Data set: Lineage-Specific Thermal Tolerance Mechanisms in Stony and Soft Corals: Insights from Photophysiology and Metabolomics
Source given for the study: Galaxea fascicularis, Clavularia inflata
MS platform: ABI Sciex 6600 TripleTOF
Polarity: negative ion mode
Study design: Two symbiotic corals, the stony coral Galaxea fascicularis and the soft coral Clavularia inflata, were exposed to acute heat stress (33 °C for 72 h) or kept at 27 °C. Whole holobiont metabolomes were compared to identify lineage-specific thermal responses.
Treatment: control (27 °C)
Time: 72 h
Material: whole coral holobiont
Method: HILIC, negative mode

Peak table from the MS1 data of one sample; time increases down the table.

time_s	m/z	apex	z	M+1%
70	816.503	5.6e3	-	-
70	107.061	4.5e3	-	-
70	844.581	4.4e3	-	-
70	223.097	3.6e3	-	-
70	294.110	3.5e3	-	-
70	171.076	3.3e3	-	-
70	250.118	3.3e3	-	-
70	255.018	3.1e3	-	-
70	191.046	2.4e3	-	-
70	510.277	2.0e3	-	-
71	322.107	1.5e4	-	-
71	329.175	1.5e4	1	21
71	230.067	8.1e3	-	-
71	282.122	7.3e3	-	-
71	451.232	5.8e3	-	-
71	787.464	5.2e3	-	-
71	480.159	4.4e3	-	-
71	473.214	4.2e3	-	-
71	785.449	3.8e3	-	-
71	220.146	3.3e3	-	-
71	755.293	3.3e3	-	-
71	517.252	3.2e3	-	-
71	113.059	3.2e3	-	-
71	673.242	2.9e3	-	-
71	221.060	2.9e3	-	-
71	495.181	2.8e3	-	-
71	637.262	2.8e3	-	-
71	275.201	2.4e3	-	-
71	1047.552	2.1e3	-	-
71	89.024	3.8e4	-	-
71	261.055	2.1e4	-	-
71	358.123	1.3e4	-	-
71	476.277	9.7e3	-	-
71	830.571	5.2e3	1	38
71	273.085	4.9e3	-	-
71	621.438	4.8e3	-	-
71	347.221	4.7e3	-	-
71	515.131	4.4e3	-	-
71	215.104	3.7e3	-	-
71	553.189	3.2e3	-	-
71	906.498	3.0e3	-	-
71	462.222	2.5e3	-	-
71	283.118	2.4e3	-	-
71	477.172	2.4e3	-	-
71	755.494	2.4e3	-	-
71	416.132	2.3e3	-	-
72	510.172	1.6e4	1	34
72	308.088	1.5e4	-	-
72	208.061	1.5e4	-	-
72	281.114	7.5e3	-	-
72	541.200	5.1e3	-	-
72	612.236	4.4e3	-	-
72	207.044	4.2e3	-	-
73	254.103	1.1e4	-	-
73	763.042	4.8e3	-	-
73	379.151	4.7e3	-	-
73	253.092	2.7e3	-	-
73	164.071	2.7e3	-	-
73	293.212	2.6e3	-	-
73	548.297	2.5e4	1	36
73	206.022	1.4e4	-	-
73	745.502	8.9e3	1	42
73	141.056	7.2e3	-	-
73	779.497	6.2e3	-	-
73	454.151	4.2e3	-	-
73	129.055	3.6e3	-	-
73	761.033	3.3e3	-	-
74	199.134	1.9e4	-	-
74	124.040	5.6e3	-	-
74	257.029	4.7e3	-	-
74	481.157	4.2e3	-	-
74	848.444	2.8e3	-	-
75	413.180	2.0e4	1	27
75	265.093	1.4e4	-	-
75	186.041	1.3e4	-	-
75	214.398	1.1e4	-	-
75	246.074	6.9e3	-	-
75	905.489	6.5e3	-	-
75	903.472	4.6e3	-	-
75	147.029	4.2e3	-	-
75	476.177	4.0e3	-	-
75	170.997	3.9e3	-	-
75	294.136	3.8e3	-	-
75	217.144	3.8e3	-	-
75	373.200	3.8e3	-	-
75	350.209	3.3e3	-	-
75	241.081	3.0e3	-	-
75	876.617	2.7e3	-	-
75	172.060	2.4e3	-	-
75	204.069	2.4e3	-	-
75	761.451	2.2e4	1	42
75	376.100	5.7e3	-	-
75	210.022	5.6e3	-	-
75	305.107	4.4e3	-	-
76	291.196	2.9e4	1	15
76	273.186	1.0e4	-	-
76	850.461	4.4e3	-	-
76	855.564	3.7e3	-	-
76	602.239	2.7e3	-	-
77	143.035	4.0e4	1	8
77	580.324	2.8e4	1	35
77	364.257	4.1e3	-	-
77	380.254	3.3e3	-	-
77	214.072	2.8e4	-	-
77	347.186	1.7e4	1	23
77	223.072	1.6e4	-	-
77	453.149	1.6e4	-	-
77	141.019	6.6e3	-	-
77	435.144	5.3e3	-	-
77	219.005	4.7e3	-	-
77	168.030	3.7e3	-	-
77	214.733	3.6e3	-	-
77	438.128	3.4e3	-	-
77	380.251	3.4e3	-	-
77	127.998	2.9e3	-	-
77	852.617	2.9e3	-	-
77	216.052	2.6e3	-	-
78	163.018	3.8e4	-	-
78	403.134	1.7e4	-	-
78	233.041	1.3e4	-	-
78	258.061	1.3e4	-	-
78	218.013	1.2e4	-	-
78	138.056	1.1e4	-	-
78	747.515	1.0e4	-	-
78	411.237	8.4e3	-	-
78	287.087	8.1e3	-	-
78	339.119	5.2e3	-	-
78	572.172	5.1e3	-	-
78	429.114	5.0e3	-	-
78	359.117	5.0e3	-	-
78	115.040	3.5e3	-	-
78	480.126	3.1e3	-	-
78	266.096	2.7e3	-	-
78	554.266	2.7e3	-	-
79	136.007	3.2e4	-	-
79	208.020	7.0e3	-	-
79	215.068	6.3e3	-	-
79	268.078	5.1e3	-	-
79	175.008	4.8e3	-	-
79	231.073	3.4e3	-	-
79	421.100	3.2e3	-	-
79	273.114	2.6e3	-	-
79	244.028	2.2e3	-	-
79	285.072	2.2e4	1	28
79	394.123	1.4e4	1	23
79	245.025	8.1e3	-	-
79	643.281	4.1e3	-	-
79	280.081	4.1e3	-	-
79	267.145	4.0e3	-	-
79	117.928	3.9e3	-	-
79	381.190	3.8e3	-	-
79	297.081	3.6e3	-	-
79	578.309	3.5e3	-	-
79	430.103	2.7e3	-	-
79	323.186	2.2e3	-	-
80	267.062	1.4e4	-	-
80	344.062	1.3e4	-	-
80	278.054	9.3e3	-	-
80	235.046	8.5e3	-	-
80	903.550	8.0e3	1	57
80	296.118	6.9e3	-	-
80	245.023	6.5e3	-	-
80	435.134	5.7e3	-	-
80	725.210	5.2e3	1	53
80	287.164	5.1e3	-	-
80	568.290	4.3e3	-	-
80	402.150	3.8e3	-	-
80	863.483	3.6e3	-	-
80	125.928	3.5e3	-	-
80	270.080	3.4e3	-	-
80	165.016	3.2e3	-	-
80	158.119	3.1e3	-	-
80	596.321	2.7e3	-	-
80	392.211	2.7e3	-	-
80	221.059	2.6e3	-	-
80	76.970	2.4e3	-	-
81	419.166	2.5e4	1	23
81	1049.567	1.4e4	-	-
81	773.512	1.1e4	-	-
81	914.578	6.7e3	-	-
81	403.102	5.4e3	-	-
81	539.150	4.8e3	-	-
81	186.113	4.3e3	-	-
81	229.049	3.2e3	-	-
81	195.102	2.5e3	-	-
81	331.191	2.9e4	1	22
81	359.110	5.6e3	-	-
81	352.081	4.8e3	-	-
81	140.035	3.8e3	-	-
81	446.121	3.2e3	-	-
81	269.190	2.9e3	-	-
81	479.121	2.4e3	-	-
82	810.572	1.0e4	1	49
82	268.081	5.4e3	-	-
82	98.025	4.7e3	-	-
82	184.061	4.0e3	-	-
82	169.096	3.4e3	-	-
82	829.569	2.7e3	-	-
83	813.547	3.2e4	1	52
83	786.528	2.7e4	1	54
